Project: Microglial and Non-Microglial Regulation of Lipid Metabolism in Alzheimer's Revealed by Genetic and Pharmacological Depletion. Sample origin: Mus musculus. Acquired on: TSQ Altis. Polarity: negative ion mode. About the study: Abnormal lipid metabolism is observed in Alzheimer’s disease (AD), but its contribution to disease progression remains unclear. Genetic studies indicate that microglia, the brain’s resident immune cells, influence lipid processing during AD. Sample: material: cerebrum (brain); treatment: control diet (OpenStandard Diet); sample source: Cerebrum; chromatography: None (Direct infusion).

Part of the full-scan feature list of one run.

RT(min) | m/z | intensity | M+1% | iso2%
0.12 | 924.5 | 5.4e4 | 86 | -
0.12 | 875.3 | 5.2e4 | - | -
0.12 | 945.4 | 4.7e4 | - | -
0.13 | 816.8 | 8.0e4 | - | -
0.13 | 692.2 | 7.1e4 | - | -
0.13 | 938.5 | 6.2e4 | - | -
0.13 | 894.9 | 5.8e4 | - | -
0.13 | 859.7 | 5.7e4 | - | -
0.13 | 914.8 | 4.1e4 | - | -
0.15 | 681.6 | 1.2e5 | - | -
0.15 | 656.8 | 1.0e5 | - | -
0.15 | 685.0 | 9.5e4 | - | -
0.15 | 718.0 | 7.7e4 | - | -
0.15 | 881.3 | 7.5e4 | - | -
0.15 | 940.4 | 7.5e4 | - | -
0.15 | 884.1 | 6.8e4 | - | -
0.15 | 905.0 | 6.4e4 | - | -
0.15 | 759.8 | 6.1e4 | - | -
0.15 | 756.6 | 5.8e4 | - | -
0.15 | 900.3 | 5.4e4 | - | -
0.15 | 927.1 | 5.4e4 | 92 | -
0.15 | 988.7 | 5.3e4 | 68 | -
0.15 | 747.0 | 5.3e4 | - | -
0.15 | 964.0 | 4.2e4 | - | -
0.16 | 833.0 | 9.2e4 | - | -
0.16 | 701.2 | 8.7e4 | - | -
0.16 | 820.6 | 8.7e4 | - | -
0.16 | 761.9 | 8.4e4 | - | -
0.16 | 808.8 | 8.2e4 | - | -
0.16 | 624.7 | 7.7e4 | - | -
0.16 | 616.2 | 7.7e4 | - | -
0.16 | 650.2 | 7.6e4 | - | -
0.16 | 824.2 | 7.6e4 | - | -
0.16 | 613.6 | 7.1e4 | - | -
0.16 | 803.0 | 6.9e4 | - | -
0.16 | 699.7 | 6.2e4 | - | -
0.16 | 854.0 | 6.2e4 | - | -
0.16 | 946.5 | 5.8e4 | - | -
0.16 | 982.5 | 5.6e4 | - | -
0.16 | 871.5 | 5.3e4 | 87 | -
0.16 | 896.6 | 4.8e4 | - | -
0.16 | 975.0 | 4.6e4 | - | -
0.16 | 932.9 | 4.2e4 | - | -
0.16 | 903.6 | 4.1e4 | - | -
0.16 | 935.9 | 3.9e4 | - | -
0.17 | 608.3 | 8.2e4 | - | -
0.17 | 623.8 | 7.9e4 | - | -
0.17 | 787.6 | 7.7e4 | - | -
0.17 | 814.2 | 7.4e4 | - | -
0.17 | 607.4 | 7.0e4 | - | -
0.17 | 979.1 | 5.6e4 | - | -
0.17 | 867.9 | 5.2e4 | - | -
0.19 | 836.6 | 1.4e5 | - | -
0.19 | 658.2 | 9.3e4 | - | -
0.19 | 771.0 | 7.4e4 | - | -
0.19 | 866.5 | 6.5e4 | - | -
0.19 | 931.5 | 6.4e4 | - | -
0.19 | 968.8 | 5.1e4 | - | -
0.19 | 943.8 | 4.9e4 | - | -
0.19 | 952.8 | 4.7e4 | - | -
0.19 | 987.7 | 4.4e4 | - | -
0.19 | 915.2 | 3.1e4 | - | -
0.19 | 995.4 | 3.1e4 | - | -
0.20 | 614.1 | 9.7e4 | - | -
0.20 | 691.5 | 8.0e4 | - | -
0.20 | 787.1 | 7.8e4 | - | -
0.20 | 800.0 | 7.5e4 | - | -
0.20 | 864.0 | 7.3e4 | - | -
0.20 | 611.3 | 7.3e4 | - | -
0.20 | 863.0 | 7.2e4 | - | -
0.20 | 852.9 | 7.2e4 | - | -
0.20 | 807.8 | 6.9e4 | - | -
0.20 | 872.3 | 6.5e4 | - | -
0.20 | 937.6 | 5.4e4 | - | -
0.21 | 684.6 | 1.6e5 | - | -
0.21 | 726.7 | 1.2e5 | - | -
0.21 | 698.1 | 8.0e4 | - | -
0.21 | 700.2 | 7.8e4 | - | -
0.21 | 655.9 | 7.3e4 | - | -
0.21 | 615.0 | 7.0e4 | - | -
0.21 | 733.0 | 6.4e4 | - | -
0.21 | 720.3 | 6.0e4 | - | -
0.21 | 899.4 | 5.5e4 | - | -
0.21 | 904.2 | 4.7e4 | - | -
0.23 | 678.0 | 1.3e5 | - | -
0.23 | 747.5 | 1.2e5 | - | -
0.23 | 849.5 | 8.7e4 | - | -
0.23 | 941.8 | 8.4e4 | 69 | -
0.23 | 820.0 | 8.1e4 | - | -
0.23 | 703.6 | 6.5e4 | - | -
0.23 | 721.1 | 5.2e4 | - | -
0.23 | 736.6 | 4.6e4 | - | -
0.24 | 764.4 | 1.2e5 | - | -
0.24 | 753.4 | 9.7e4 | - | -
0.24 | 888.4 | 8.7e4 | - | -
0.24 | 725.0 | 8.7e4 | - | -
0.24 | 652.0 | 8.6e4 | - | -
0.24 | 675.1 | 7.7e4 | - | -
0.24 | 804.6 | 6.9e4 | - | -
0.24 | 818.4 | 6.8e4 | - | -
0.24 | 955.2 | 5.7e4 | - | -
0.24 | 946.9 | 5.1e4 | - | -
0.24 | 831.7 | 4.7e4 | - | -
0.24 | 856.2 | 4.3e4 | - | -
0.25 | 766.4 | 3.1e5 | - | -
0.25 | 726.5 | 1.6e5 | 70 | -
0.25 | 744.5 | 1.6e5 | - | -
0.25 | 728.4 | 1.5e5 | - | -
0.25 | 601.3 | 1.0e5 | - | -
0.25 | 621.9 | 8.4e4 | - | -
0.25 | 754.3 | 8.3e4 | - | -
0.25 | 660.9 | 7.5e4 | - | -
0.25 | 631.1 | 7.5e4 | - | -
0.25 | 761.0 | 7.1e4 | - | -
0.25 | 952.4 | 6.2e4 | - | -
0.25 | 926.1 | 5.2e4 | - | -
0.25 | 977.5 | 5.2e4 | - | -
0.25 | 908.9 | 4.9e4 | - | -
0.25 | 732.1 | 4.3e4 | - | -
0.25 | 934.8 | 4.0e4 | - | -
0.27 | 602.2 | 9.1e4 | - | -
0.27 | 657.9 | 9.1e4 | - | -
0.27 | 665.2 | 7.8e4 | - | -
0.27 | 635.5 | 5.4e4 | - | -
0.27 | 990.9 | 5.3e4 | - | -
0.27 | 970.7 | 4.5e4 | - | -
0.27 | 867.2 | 3.4e4 | - | -
0.28 | 833.5 | 1.7e5 | - | -
0.28 | 738.1 | 1.0e5 | - | -
0.28 | 619.0 | 9.6e4 | - | -
0.28 | 719.0 | 9.0e4 | - | -
0.28 | 723.2 | 8.9e4 | - | -
0.28 | 719.9 | 8.3e4 | - | -
0.28 | 608.8 | 8.1e4 | - | -
0.28 | 861.5 | 7.4e4 | - | -
0.28 | 844.2 | 7.0e4 | - | -
0.28 | 706.9 | 6.4e4 | - | -
0.28 | 936.9 | 4.6e4 | - | -
0.29 | 772.3 | 7.7e4 | - | -
0.29 | 641.1 | 7.2e4 | - | -
0.29 | 666.3 | 6.8e4 | - | -
0.29 | 839.2 | 6.8e4 | - | -
0.29 | 741.2 | 6.6e4 | - | -
0.29 | 645.4 | 6.2e4 | - | -
0.29 | 902.4 | 5.3e4 | - | -
0.29 | 932.4 | 4.8e4 | - | -
0.29 | 895.3 | 4.3e4 | - | -
0.29 | 989.7 | 4.2e4 | - | -
0.31 | 796.8 | 1.1e5 | - | -
0.31 | 713.1 | 8.9e4 | - | -
0.31 | 680.7 | 8.7e4 | - | -
0.31 | 663.0 | 8.3e4 | - | -
0.31 | 799.4 | 7.3e4 | - | -
0.31 | 714.1 | 6.9e4 | - | -
0.31 | 707.4 | 5.9e4 | - | -
0.31 | 614.7 | 5.9e4 | - | -
0.31 | 929.3 | 5.9e4 | - | -
0.31 | 922.1 | 5.3e4 | - | -
0.31 | 801.4 | 5.2e4 | - | -
0.31 | 967.2 | 4.7e4 | - | -
0.31 | 893.6 | 4.0e4 | - | -
0.32 | 785.0 | 8.2e4 | - | -
0.32 | 623.2 | 7.7e4 | - | -
0.32 | 620.7 | 7.6e4 | - | -
0.32 | 642.0 | 7.2e4 | - | -
0.32 | 924.5 | 6.9e4 | - | -
0.32 | 663.5 | 6.2e4 | - | -
0.32 | 621.5 | 5.8e4 | - | -
0.32 | 909.9 | 5.7e4 | - | -
0.32 | 881.0 | 5.7e4 | - | -
0.32 | 870.2 | 5.2e4 | - | -
0.32 | 974.2 | 3.9e4 | - | -
0.32 | 872.7 | 3.9e4 | - | -
0.33 | 756.6 | 8.0e4 | - | -
0.33 | 906.3 | 7.8e4 | 52 | -
0.33 | 601.7 | 7.1e4 | - | -
0.33 | 674.2 | 6.8e4 | - | -
0.33 | 823.8 | 6.2e4 | - | -
0.33 | 741.7 | 6.0e4 | - | -
0.33 | 814.8 | 5.6e4 | - | -
0.33 | 846.1 | 5.4e4 | - | -
0.33 | 948.9 | 4.9e4 | - | -
0.35 | 672.1 | 8.6e4 | - | -
0.35 | 636.4 | 7.9e4 | - | -
0.35 | 651.5 | 6.7e4 | - | -
0.35 | 975.1 | 5.3e4 | 80 | -
0.35 | 960.9 | 5.1e4 | - | -
0.35 | 938.0 | 5.1e4 | - | -
0.35 | 912.0 | 4.5e4 | - | -
0.35 | 935.3 | 4.5e4 | - | -
0.35 | 956.0 | 3.1e4 | - | -
0.36 | 708.7 | 1.1e5 | 67 | -
0.36 | 745.2 | 9.3e4 | - | -
0.36 | 738.6 | 9.3e4 | 66 | -
0.36 | 730.8 | 8.7e4 | - | -
0.36 | 696.9 | 8.4e4 | - | -
0.36 | 737.8 | 8.3e4 | - | -
0.36 | 705.0 | 8.1e4 | - | -
0.36 | 628.2 | 7.8e4 | - | -
0.36 | 816.0 | 7.6e4 | - | -
0.36 | 716.0 | 7.5e4 | - | -
0.36 | 822.2 | 7.3e4 | - | -
0.36 | 865.0 | 6.6e4 | - | -
0.36 | 987.2 | 6.1e4 | - | -
0.36 | 924.0 | 5.2e4 | - | -
0.36 | 995.1 | 4.1e4 | - | -
0.36 | 868.4 | 3.9e4 | - | -
0.36 | 908.6 | 3.3e4 | - | -
0.37 | 657.0 | 8.6e4 | - | -
0.37 | 717.8 | 8.4e4 | - | -
0.37 | 818.6 | 8.4e4 | - | -
0.37 | 681.6 | 7.5e4 | - | -
0.37 | 928.4 | 5.0e4 | - | -
0.37 | 993.3 | 4.2e4 | - | -
0.37 | 911.0 | 3.7e4 | - | -
0.39 | 685.4 | 1.1e5 | - | -
0.39 | 659.4 | 8.6e4 | - | -
0.39 | 689.2 | 7.9e4 | - | -
0.39 | 721.5 | 7.5e4 | - | -
0.39 | 759.5 | 6.9e4 | - | -
0.39 | 817.7 | 6.6e4 | - | -
0.39 | 632.2 | 6.4e4 | - | -
0.39 | 666.7 | 5.9e4 | - | -
0.39 | 999.2 | 5.3e4 | - | -
0.39 | 921.5 | 4.7e4 | - | -
0.39 | 829.3 | 4.6e4 | - | -
0.39 | 877.1 | 4.6e4 | - | -
0.39 | 949.9 | 4.2e4 | - | -
0.39 | 962.7 | 2.4e4 | - | -
0.40 | 746.1 | 9.7e4 | - | -
0.40 | 646.0 | 9.6e4 | - | -
0.40 | 667.1 | 8.9e4 | - | -
0.40 | 633.1 | 8.7e4 | - | -
0.40 | 753.9 | 7.9e4 | - | -
0.40 | 883.9 | 7.9e4 | - | -
0.40 | 742.0 | 7.5e4 | - | -
0.40 | 804.2 | 6.4e4 | - | -
0.40 | 944.3 | 6.2e4 | - | -
0.40 | 925.5 | 6.0e4 | - | -
0.40 | 993.9 | 5.4e4 | - | -
0.40 | 875.0 | 4.3e4 | - | -
0.40 | 904.4 | 4.1e4 | - | -
0.41 | 764.8 | 9.0e4 | - | -
0.41 | 707.8 | 8.7e4 | - | -
0.41 | 679.9 | 7.9e4 | - | -
0.41 | 849.9 | 7.8e4 | - | -
0.41 | 660.2 | 7.5e4 | - | -
0.41 | 755.5 | 7.0e4 | - | -
0.41 | 872.4 | 7.0e4 | - | -
0.41 | 823.4 | 6.6e4 | - | -
0.41 | 650.7 | 6.3e4 | - | -
0.41 | 666.2 | 6.2e4 | - | -
0.41 | 733.4 | 6.0e4 | - | -
0.41 | 883.0 | 5.9e4 | - | -
0.41 | 915.3 | 5.2e4 | - | -
0.41 | 870.3 | 5.0e4 | - | -
0.41 | 988.1 | 4.7e4 | 93 | -
0.41 | 978.6 | 3.2e4 | - | -
0.43 | 726.1 | 1.4e5 | 56 | -
0.43 | 772.2 | 9.0e4 | - | -
0.43 | 862.3 | 8.8e4 | - | -
0.43 | 889.5 | 8.4e4 | - | -
0.43 | 651.0 | 8.3e4 | - | -
0.43 | 623.8 | 7.5e4 | - | -
0.43 | 698.4 | 7.4e4 | - | -
0.43 | 812.3 | 7.2e4 | - | -
0.43 | 758.1 | 6.5e4 | - | -
0.43 | 977.9 | 6.1e4 | - | -
0.43 | 803.8 | 6.0e4 | - | -
0.43 | 654.2 | 5.9e4 | - | -
0.43 | 662.7 | 5.9e4 | - | -
0.43 | 677.5 | 5.8e4 | - | -
0.43 | 897.1 | 5.6e4 | - | -
0.43 | 917.7 | 5.1e4 | - | -
0.43 | 922.5 | 4.9e4 | - | -
0.43 | 855.2 | 4.5e4 | - | -
0.44 | 728.1 | 1.0e5 | - | -
0.44 | 754.9 | 1.0e5 | - | -
0.44 | 609.0 | 1.0e5 | - | -
0.44 | 773.2 | 8.7e4 | - | -
0.44 | 723.6 | 7.4e4 | - | -
0.44 | 807.1 | 7.1e4 | 80 | -
0.44 | 668.5 | 6.6e4 | - | -
0.44 | 825.3 | 6.6e4 | - | -
0.44 | 849.1 | 6.5e4 | - | -
0.44 | 662.3 | 5.9e4 | - | -
0.44 | 819.5 | 5.7e4 | - | -
0.44 | 990.3 | 5.5e4 | - | -
0.44 | 892.7 | 5.5e4 | 75 | -
0.44 | 867.5 | 5.3e4 | - | -
0.44 | 909.7 | 5.1e4 | - | -
0.44 | 914.0 | 4.0e4 | - | -
0.45 | 821.5 | 9.0e4 | - | -
0.45 | 800.9 | 8.0e4 | - | -
0.45 | 797.9 | 7.1e4 | - | -
0.45 | 606.3 | 6.7e4 | - | -
0.45 | 934.8 | 6.4e4 | - | -
0.45 | 912.5 | 6.1e4 | - | -
0.45 | 929.0 | 5.7e4 | - | -
0.45 | 904.9 | 5.6e4 | - | -
0.45 | 624.2 | 5.6e4 | - | -
0.45 | 966.1 | 3.8e4 | 77 | -
0.47 | 749.7 | 8.8e4 | - | -
0.47 | 657.7 | 8.6e4 | - | -
0.47 | 626.9 | 8.5e4 | - | -
0.47 | 822.5 | 8.2e4 | - | -
0.47 | 665.7 | 8.2e4 | - | -
0.47 | 629.6 | 7.6e4 | - | -
0.47 | 667.5 | 6.9e4 | - | -
0.47 | 916.6 | 6.2e4 | - | -
0.47 | 634.6 | 6.2e4 | - | -
0.47 | 888.2 | 6.2e4 | - | -
0.47 | 985.3 | 5.7e4 | 91 | -
0.47 | 909.0 | 3.7e4 | - | -
0.48 | 820.2 | 8.9e4 | - | -
0.48 | 782.6 | 8.4e4 | - | -
0.48 | 622.9 | 8.4e4 | - | -
0.48 | 740.0 | 8.1e4 | - | -
0.48 | 878.6 | 7.4e4 | - | -
0.48 | 704.9 | 7.3e4 | - | -
0.48 | 906.8 | 7.1e4 | 78 | -
0.48 | 714.1 | 6.7e4 | - | -
0.48 | 901.2 | 6.4e4 | - | -
0.48 | 737.1 | 6.1e4 | - | -
0.48 | 649.2 | 6.1e4 | - | -
0.48 | 843.0 | 5.8e4 | - | -
0.48 | 911.5 | 5.6e4 | - | -
0.48 | 903.1 | 5.4e4 | - | -
0.48 | 994.5 | 5.4e4 | 97 | -
0.49 | 709.1 | 1.0e5 | - | -
0.49 | 693.1 | 9.5e4 | - | -
0.49 | 784.4 | 7.5e4 | - | -
0.49 | 676.6 | 7.3e4 | - | -
0.49 | 644.9 | 7.3e4 | - | -
0.49 | 631.5 | 7.0e4 | - | -
0.49 | 826.6 | 6.9e4 | - | -
0.49 | 696.4 | 6.1e4 | - | -
0.49 | 648.4 | 6.0e4 | - | -
0.49 | 689.5 | 5.9e4 | - | -
0.49 | 967.6 | 5.8e4 | - | -
0.49 | 910.5 | 5.4e4 | - | -
0.49 | 950.2 | 5.0e4 | - | -
0.49 | 953.4 | 4.5e4 | - | -
0.49 | 899.9 | 4.1e4 | - | -
0.49 | 919.7 | 3.8e4 | - | -
0.49 | 875.5 | 3.3e4 | - | -
0.51 | 832.6 | 1.0e5 | - | -
0.51 | 765.7 | 9.0e4 | - | -
0.51 | 811.6 | 7.6e4 | - | -
0.51 | 640.4 | 7.5e4 | - | -
0.51 | 683.2 | 6.9e4 | - | -
0.51 | 859.7 | 6.6e4 | - | -
0.51 | 704.0 | 6.4e4 | - | -
0.51 | 799.9 | 6.3e4 | - | -
0.51 | 934.1 | 6.3e4 | - | -
0.51 | 692.6 | 5.6e4 | - | -
0.51 | 908.6 | 5.1e4 | - | -
0.51 | 873.6 | 4.7e4 | - | -
0.51 | 872.9 | 4.1e4 | - | -
0.51 | 851.3 | 4.0e4 | - | -
0.52 | 788.2 | 1.2e5 | - | -
0.52 | 738.1 | 1.2e5 | - | -
0.52 | 603.2 | 9.0e4 | - | -
0.52 | 754.4 | 7.8e4 | - | -
0.52 | 769.1 | 7.3e4 | - | -
0.52 | 713.8 | 6.3e4 | - | -
0.52 | 729.9 | 6.3e4 | - | -
0.52 | 989.4 | 6.2e4 | - | -
0.52 | 756.8 | 6.2e4 | - | -
0.52 | 665.2 | 6.0e4 | - | -
0.52 | 799.1 | 5.8e4 | - | -
0.52 | 621.7 | 5.5e4 | - | -
0.52 | 827.1 | 5.3e4 | - | -
0.52 | 703.2 | 5.3e4 | - | -
0.52 | 937.9 | 5.2e4 | - | -
0.52 | 996.2 | 5.0e4 | - | -
0.52 | 967.1 | 4.8e4 | - | -
0.52 | 897.7 | 4.2e4 | - | -
0.53 | 678.9 | 1.0e5 | - | -
0.53 | 673.2 | 9.0e4 | - | -
0.53 | 770.8 | 7.6e4 | - | -
0.53 | 710.5 | 7.5e4 | - | -
0.53 | 694.8 | 7.4e4 | - | -
0.53 | 721.1 | 7.1e4 | - | -
0.53 | 903.6 | 6.9e4 | - | -
0.53 | 677.9 | 6.4e4 | - | -
0.53 | 641.9 | 6.0e4 | - | -
0.53 | 609.4 | 5.9e4 | - | -
0.53 | 820.8 | 5.3e4 | - | -
0.53 | 615.6 | 5.0e4 | - | -
0.53 | 954.0 | 4.6e4 | - | -
0.53 | 871.4 | 4.5e4 | - | -
0.55 | 693.4 | 1.5e5 | 42 | -
0.55 | 776.9 | 9.1e4 | - | -
0.55 | 638.0 | 7.7e4 | - | -
0.55 | 856.2 | 7.0e4 | - | -
0.55 | 753.8 | 6.8e4 | - | -
0.55 | 619.4 | 6.5e4 | - | -
0.55 | 783.4 | 5.8e4 | - | -
0.55 | 921.0 | 5.2e4 | - | -
